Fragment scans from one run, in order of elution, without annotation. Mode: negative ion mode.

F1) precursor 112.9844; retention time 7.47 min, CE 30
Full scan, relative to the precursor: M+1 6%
84.1391, int 72
85.1763, int 75
90.4169, int 72
91.4831, int 100

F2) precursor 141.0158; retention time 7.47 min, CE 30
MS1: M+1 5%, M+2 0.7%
72.2620, int 99
107.1115, int 100
111.4114, int 100

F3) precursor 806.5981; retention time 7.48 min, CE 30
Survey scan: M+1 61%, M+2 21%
99.9245, int 3
100.9324, int 30
115.9195, int 100
116.9273, int 3
158.9745, int 53

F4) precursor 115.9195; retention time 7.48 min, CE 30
89.0133, int 8
99.9246, int 19
115.9195, int 100

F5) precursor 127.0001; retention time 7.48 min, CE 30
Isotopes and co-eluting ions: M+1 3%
72.6135, int 99
77.1803, int 100
86.4973, int 85
98.1309, int 81
106.6309, int 97
115.9136, int 98

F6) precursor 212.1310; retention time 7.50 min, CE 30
92.0493, int 32
136.0427, int 23
141.0004, int 29
146.0964, int 47
148.1122, int 100
156.0112, int 21

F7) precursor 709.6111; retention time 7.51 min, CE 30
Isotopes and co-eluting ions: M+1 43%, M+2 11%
135.8364, int 7
304.2286, int 9
391.3799, int 13
392.3806, int 10
500.2295, int 7
626.9175, int 7
648.6145, int 8
649.6286, int 100

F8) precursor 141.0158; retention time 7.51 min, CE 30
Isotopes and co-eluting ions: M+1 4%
76.0990, int 73
108.0412, int 72
141.0189, int 100

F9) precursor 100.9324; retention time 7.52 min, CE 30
99.9246, int 54
100.9121, int 1
100.9324, int 100

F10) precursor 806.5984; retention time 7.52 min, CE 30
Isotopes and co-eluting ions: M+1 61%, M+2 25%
99.9245, int 3
100.9324, int 34
115.9195, int 100
116.9275, int 3
158.9746, int 46

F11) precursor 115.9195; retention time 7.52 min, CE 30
89.0131, int 24
93.9043, int 4
99.9249, int 34
115.9196, int 100

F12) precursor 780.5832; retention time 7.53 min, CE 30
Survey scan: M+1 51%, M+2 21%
100.9324, int 31
115.9195, int 100
116.9272, int 2
158.9744, int 56

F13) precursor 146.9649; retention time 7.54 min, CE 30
91.7666, int 100

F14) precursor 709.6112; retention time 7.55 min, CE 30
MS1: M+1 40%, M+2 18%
75.8490, int 49
114.1371, int 43
157.6767, int 44
217.5825, int 100
219.2477, int 42
434.1639, int 48

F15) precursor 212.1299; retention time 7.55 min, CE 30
92.0493, int 28
136.0425, int 21
141.0005, int 29
146.0964, int 43
148.1121, int 100
156.0115, int 19

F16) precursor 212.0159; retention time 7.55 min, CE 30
92.0493, int 31
136.0425, int 20
141.0005, int 29
146.0965, int 47
148.1122, int 100
156.0115, int 20

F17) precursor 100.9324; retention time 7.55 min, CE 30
83.9294, int 1
100.9324, int 100

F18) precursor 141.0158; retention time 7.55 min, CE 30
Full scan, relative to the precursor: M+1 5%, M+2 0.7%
89.0099, int 59
91.8650, int 73
99.9565, int 61
105.9047, int 75
107.0519, int 75
126.9143, int 70
139.1673, int 82
141.0192, int 100

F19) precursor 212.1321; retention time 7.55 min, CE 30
92.0493, int 29
134.0269, int 6
136.0426, int 21
141.0003, int 27
146.0965, int 42
148.1122, int 100
156.0114, int 20

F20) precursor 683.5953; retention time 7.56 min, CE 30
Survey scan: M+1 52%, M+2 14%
72.4084, int 67
73.8750, int 67
82.7558, int 69
115.9196, int 100
134.4847, int 85
134.6787, int 69
154.7542, int 93
220.7136, int 93

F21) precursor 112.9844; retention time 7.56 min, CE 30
72.6929, int 75
72.9177, int 75
75.1322, int 86
75.7088, int 90
106.5123, int 100

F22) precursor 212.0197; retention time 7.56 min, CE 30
92.0493, int 30
134.0268, int 6
136.0425, int 23
141.0004, int 29
146.0965, int 45
148.1122, int 100
156.0115, int 21

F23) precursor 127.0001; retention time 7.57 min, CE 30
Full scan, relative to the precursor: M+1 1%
84.1524, int 100
95.4026, int 94

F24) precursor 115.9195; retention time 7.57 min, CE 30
89.0131, int 23
99.9242, int 26
115.9195, int 100

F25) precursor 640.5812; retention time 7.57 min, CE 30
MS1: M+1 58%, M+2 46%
102.9366, int 60
218.7784, int 100
237.2628, int 52
248.8177, int 57
472.1492, int 60
514.2292, int 61

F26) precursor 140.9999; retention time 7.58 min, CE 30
88.8764, int 100
96.4645, int 92

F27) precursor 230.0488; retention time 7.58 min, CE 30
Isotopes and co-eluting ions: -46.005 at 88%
203.9676, int 50
211.5736, int 45
220.7281, int 100
225.7526, int 54

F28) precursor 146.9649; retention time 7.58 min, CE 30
77.2641, int 92
95.4042, int 100

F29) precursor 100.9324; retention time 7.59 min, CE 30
99.9246, int 56
100.9324, int 100

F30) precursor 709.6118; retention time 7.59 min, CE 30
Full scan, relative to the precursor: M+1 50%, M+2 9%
94.9226, int 20
203.1088, int 24
213.9707, int 99
213.9961, int 100
577.3633, int 27

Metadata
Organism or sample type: Homo sapiens
Mass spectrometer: Thermo Q Exactive HF hybrid Orbitrap
This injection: genotype: HADHA mutant; time: 12 days; material: iPSC-derived cardiomyocytes; method: reversed phase C18, negative mode; treatment: fatty acid supplementation; mass range: lowmz
Dataset: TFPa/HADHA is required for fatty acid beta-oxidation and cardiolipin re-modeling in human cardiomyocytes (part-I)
